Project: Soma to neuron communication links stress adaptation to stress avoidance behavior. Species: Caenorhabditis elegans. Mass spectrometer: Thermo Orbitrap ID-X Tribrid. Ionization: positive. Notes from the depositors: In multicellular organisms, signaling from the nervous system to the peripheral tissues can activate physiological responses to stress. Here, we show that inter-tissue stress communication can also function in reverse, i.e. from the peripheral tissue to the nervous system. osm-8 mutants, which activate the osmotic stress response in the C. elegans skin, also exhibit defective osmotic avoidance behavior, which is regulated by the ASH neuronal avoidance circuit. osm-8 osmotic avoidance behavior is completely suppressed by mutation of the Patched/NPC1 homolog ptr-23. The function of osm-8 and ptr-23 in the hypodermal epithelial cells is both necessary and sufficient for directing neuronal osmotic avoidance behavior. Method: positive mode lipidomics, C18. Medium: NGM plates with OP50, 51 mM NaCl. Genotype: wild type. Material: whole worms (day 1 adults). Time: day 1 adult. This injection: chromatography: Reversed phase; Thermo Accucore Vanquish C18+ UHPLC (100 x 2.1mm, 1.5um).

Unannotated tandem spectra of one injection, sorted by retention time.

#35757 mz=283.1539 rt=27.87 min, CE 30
{123.0800, 1000}
{104.9916, 991}
{283.1514, 972}
{62.9086, 707}
{108.0527, 627}
{192.8520, 627}

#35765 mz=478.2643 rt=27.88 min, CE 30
{59.0601, 1000}
{99.0442, 902}
{93.9304, 770}
{88.1118, 741}
{54.9657, 724}
{97.0644, 707}
{66.9265, 680}
{384.0855, 650}
{113.0608, 640}
{148.1952, 614}

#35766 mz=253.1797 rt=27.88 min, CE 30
{113.0603, 1000}
{79.0694, 916}
{216.6771, 912}
{55.2403, 893}
{51.2871, 893}

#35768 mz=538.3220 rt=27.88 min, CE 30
{531.8122, 1000}
{142.1031, 998}
{167.7154, 943}
{527.8619, 926}

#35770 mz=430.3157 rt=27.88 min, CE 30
{88.1120, 1000}
{59.0601, 565}
{318.2236, 513}
{200.0768, 511}
{231.7344, 503}
{50.0391, 491}

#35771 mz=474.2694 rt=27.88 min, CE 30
{88.1118, 1000}
{102.1275, 658}
{100.9841, 466}
{174.0102, 437}

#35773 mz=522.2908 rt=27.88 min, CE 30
{97.0643, 1000}
{99.0442, 841}
{285.0829, 751}
{436.4997, 633}
{280.9933, 621}
{360.0065, 610}
{59.0496, 592}

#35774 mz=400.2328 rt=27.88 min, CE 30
{88.1122, 1000}
{54.8579, 464}
{329.3149, 426}

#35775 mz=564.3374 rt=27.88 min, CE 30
{88.1119, 1000}
{283.1133, 553}
{503.0793, 515}
{90.4793, 502}
{78.6717, 471}

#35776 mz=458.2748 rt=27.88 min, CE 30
{88.1119, 1000}
{152.8245, 577}
{80.0784, 569}
{89.8957, 521}

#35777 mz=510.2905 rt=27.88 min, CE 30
{325.8189, 1000}
{71.5750, 983}
{439.8634, 927}

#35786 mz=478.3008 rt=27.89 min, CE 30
{59.0605, 1000}
{113.0601, 856}
{469.3660, 756}
{88.1121, 721}
{223.1312, 690}
{155.0724, 667}
{51.9684, 665}
{115.0757, 633}

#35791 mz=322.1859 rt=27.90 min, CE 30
{113.0592, 1000}
{138.0496, 982}
{131.1145, 979}
{139.0009, 923}

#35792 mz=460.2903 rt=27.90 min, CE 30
{88.1119, 1000}
{102.1274, 716}
{390.4452, 625}
{294.3542, 578}

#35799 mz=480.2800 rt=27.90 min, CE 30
{59.0603, 1000}
{102.9794, 734}
{194.0081, 728}
{194.2199, 673}

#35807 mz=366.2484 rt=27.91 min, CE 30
{59.1832, 1000}
{215.9573, 987}
{97.7213, 979}
{228.8567, 854}
{221.2784, 838}
{103.8057, 822}
{107.5678, 773}

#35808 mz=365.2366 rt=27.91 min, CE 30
{169.8496, 1000}
{65.1165, 980}
{75.5141, 892}

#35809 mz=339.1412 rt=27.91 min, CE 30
{208.9276, 1000}

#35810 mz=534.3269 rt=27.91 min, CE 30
{74.0965, 1000}
{165.9189, 779}
{102.1267, 743}
{99.0427, 693}
{97.0646, 680}
{124.0825, 664}
{105.9734, 662}

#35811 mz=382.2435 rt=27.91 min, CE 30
{54.4608, 1000}
{343.0028, 954}
{282.4291, 945}
{154.0322, 932}
{114.7686, 919}
{112.6352, 901}
{76.8737, 869}

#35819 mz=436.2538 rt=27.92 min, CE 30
{306.7389, 1000}
{67.0161, 988}
{74.0962, 964}
{301.3072, 917}
{368.6825, 902}
{101.0584, 895}
{70.8933, 784}

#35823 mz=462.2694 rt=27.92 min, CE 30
{88.1120, 1000}
{99.0442, 689}
{97.0647, 521}
{101.0596, 517}
{247.1068, 373}

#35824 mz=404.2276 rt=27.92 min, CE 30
{88.1118, 1000}
{97.0650, 514}
{123.0805, 370}
{250.3100, 342}
{241.2240, 325}
{52.9429, 321}

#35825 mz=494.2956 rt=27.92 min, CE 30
{59.0604, 1000}
{99.0441, 665}
{256.2968, 651}
{488.1137, 617}

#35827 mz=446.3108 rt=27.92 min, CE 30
{88.1118, 1000}
{59.0603, 347}
{102.1277, 341}
{53.6425, 271}
{260.3872, 234}

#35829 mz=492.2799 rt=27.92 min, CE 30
{88.1118, 1000}
{59.0603, 720}
{97.0648, 628}
{111.0809, 613}
{157.8445, 544}
{249.8241, 543}

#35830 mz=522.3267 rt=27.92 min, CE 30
{97.0647, 1000}
{99.0434, 909}
{101.0593, 885}
{59.0604, 820}
{108.9167, 671}

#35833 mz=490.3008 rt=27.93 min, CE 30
{88.1120, 1000}
{333.9532, 362}
{59.0602, 348}
{427.7247, 293}
{136.1396, 281}
{97.0648, 270}
{329.8464, 265}
{90.9641, 264}

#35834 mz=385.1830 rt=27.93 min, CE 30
{88.1116, 1000}
{97.0648, 890}
{123.0417, 769}
{286.7127, 696}
{99.9994, 685}
{80.9726, 678}

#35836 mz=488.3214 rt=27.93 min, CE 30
{88.1119, 1000}
{429.2961, 366}
{138.5787, 343}
{431.2138, 338}
{320.5815, 309}
{104.3714, 303}

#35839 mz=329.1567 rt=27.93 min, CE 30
{329.1540, 1000}
{195.7657, 808}
{79.6646, 797}
{279.6817, 793}
{56.1031, 777}
{220.1463, 766}
{64.5269, 742}

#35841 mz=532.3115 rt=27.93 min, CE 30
{88.1120, 1000}
{270.6540, 441}
{250.6821, 416}
{68.6320, 389}
{68.2388, 374}

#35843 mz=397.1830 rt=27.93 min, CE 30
{388.4728, 1000}
{277.5799, 930}
{70.2739, 889}
{143.6284, 885}
{128.4918, 877}
{136.0829, 839}
{341.1364, 814}

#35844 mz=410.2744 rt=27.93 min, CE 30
{97.0648, 1000}
{273.4164, 963}
{75.7343, 953}
{294.4830, 889}
{98.8261, 846}
{221.5038, 812}
{76.8299, 769}
{191.5890, 749}

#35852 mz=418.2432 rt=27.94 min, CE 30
{59.0602, 1000}
{396.2144, 817}
{123.0804, 755}
{360.0673, 736}
{132.8511, 685}
{324.3083, 683}
{74.0962, 658}

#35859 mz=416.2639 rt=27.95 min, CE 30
{88.1121, 1000}
{236.0622, 284}
{339.8479, 276}
{78.9816, 261}

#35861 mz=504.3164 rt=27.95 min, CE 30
{88.1120, 1000}
{123.0805, 962}
{102.1273, 785}
{99.0435, 646}
{59.0604, 583}

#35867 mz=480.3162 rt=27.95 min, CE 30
{59.0602, 1000}
{88.1114, 646}
{183.1767, 634}
{382.9787, 612}
{212.1813, 582}
{325.8837, 577}
{187.1879, 562}

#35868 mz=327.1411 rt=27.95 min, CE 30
{88.1123, 1000}
{54.2392, 871}
{90.7020, 858}
{51.6870, 820}

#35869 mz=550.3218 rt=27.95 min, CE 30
{475.9743, 1000}
{65.4907, 881}
{209.6557, 802}
{65.1832, 775}
{93.0087, 725}

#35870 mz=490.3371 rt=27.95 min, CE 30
{88.1122, 1000}
{59.0602, 442}
{113.0591, 423}
{120.0294, 390}
{111.0799, 367}
{99.0435, 365}
{97.0643, 364}
{488.2036, 352}
{87.0070, 338}
{329.0210, 330}

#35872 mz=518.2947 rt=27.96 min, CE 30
{59.0602, 1000}
{88.1120, 816}
{342.6590, 688}
{299.7875, 591}
{237.9349, 582}
{239.2392, 570}
{82.0342, 554}
{67.9150, 535}

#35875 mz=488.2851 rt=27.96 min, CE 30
{88.1119, 1000}
{72.1077, 454}
{52.6850, 379}

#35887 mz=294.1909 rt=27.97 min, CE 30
{102.0727, 1000}
{121.5004, 822}
{52.4846, 786}
{120.1420, 754}

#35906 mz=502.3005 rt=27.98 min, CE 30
{88.1120, 1000}
{77.8256, 434}
{349.2737, 390}
{141.2847, 385}
{60.9631, 379}
{70.2236, 366}
{98.7577, 365}
{130.2287, 360}

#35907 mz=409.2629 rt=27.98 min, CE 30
{123.0818, 1000}
{111.1668, 899}
{78.1443, 731}

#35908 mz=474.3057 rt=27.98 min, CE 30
{88.1121, 1000}
{208.5016, 433}
{108.4288, 406}
{64.9506, 396}
{308.6418, 390}
{242.3047, 389}
{230.3152, 377}
{56.4196, 376}
{66.8005, 375}
{53.2640, 368}

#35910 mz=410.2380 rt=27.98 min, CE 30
{396.2824, 1000}
{280.7964, 932}
{70.1252, 909}
{118.8115, 897}
{52.8722, 807}
{181.5096, 745}

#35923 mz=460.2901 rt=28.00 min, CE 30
{119.0856, 1000}
{88.1117, 978}
{440.2009, 577}
{207.0314, 562}
{62.9845, 549}
{324.0049, 522}
{178.9615, 510}

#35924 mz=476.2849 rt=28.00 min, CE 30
{234.6629, 1000}
{95.0856, 991}
{88.1123, 929}

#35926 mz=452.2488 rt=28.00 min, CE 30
{99.0439, 1000}
{223.9638, 988}
{78.0779, 900}
{206.2361, 895}

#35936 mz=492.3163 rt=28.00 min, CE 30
{88.1120, 1000}
{278.8750, 733}
{354.2221, 684}
{321.1468, 637}
{336.1158, 609}
{209.1820, 557}

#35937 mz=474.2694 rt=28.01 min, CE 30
{88.1120, 1000}
{111.0793, 435}
{51.9122, 351}
{238.0000, 344}
{242.9588, 341}

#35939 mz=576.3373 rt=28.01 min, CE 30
{78.5907, 1000}
{210.2734, 933}
{88.1125, 898}
{61.2816, 857}
{83.6206, 825}
{81.9166, 797}

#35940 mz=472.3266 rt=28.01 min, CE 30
{88.1123, 1000}
{138.9523, 490}
{267.2019, 480}
{462.4613, 472}

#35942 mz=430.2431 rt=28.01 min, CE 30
{88.1117, 1000}
{123.0799, 721}
{141.0911, 504}
{74.0967, 458}
{137.0943, 438}

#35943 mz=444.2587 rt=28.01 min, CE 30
{88.1120, 1000}
{102.1276, 709}
{245.7797, 618}
{281.7300, 570}
{201.1751, 569}
{201.1991, 562}
{159.9982, 556}
{57.0871, 547}

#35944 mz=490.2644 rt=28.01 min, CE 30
{88.1120, 1000}
{97.0648, 604}
{59.0603, 540}
{99.0433, 485}
{54.9080, 397}
{307.3555, 382}
{229.9380, 377}
{140.9032, 375}
{55.9780, 358}

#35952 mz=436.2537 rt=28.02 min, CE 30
{99.0440, 1000}
{155.1069, 747}
{378.8763, 740}
{171.7902, 708}
{147.1158, 696}
{77.9283, 681}
{59.0607, 679}
{201.2509, 647}
{297.6929, 615}

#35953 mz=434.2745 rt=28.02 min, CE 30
{88.1120, 1000}
{74.0963, 743}
{123.0799, 539}
{324.5260, 417}
{129.6280, 411}
{101.2131, 400}
{54.3699, 389}
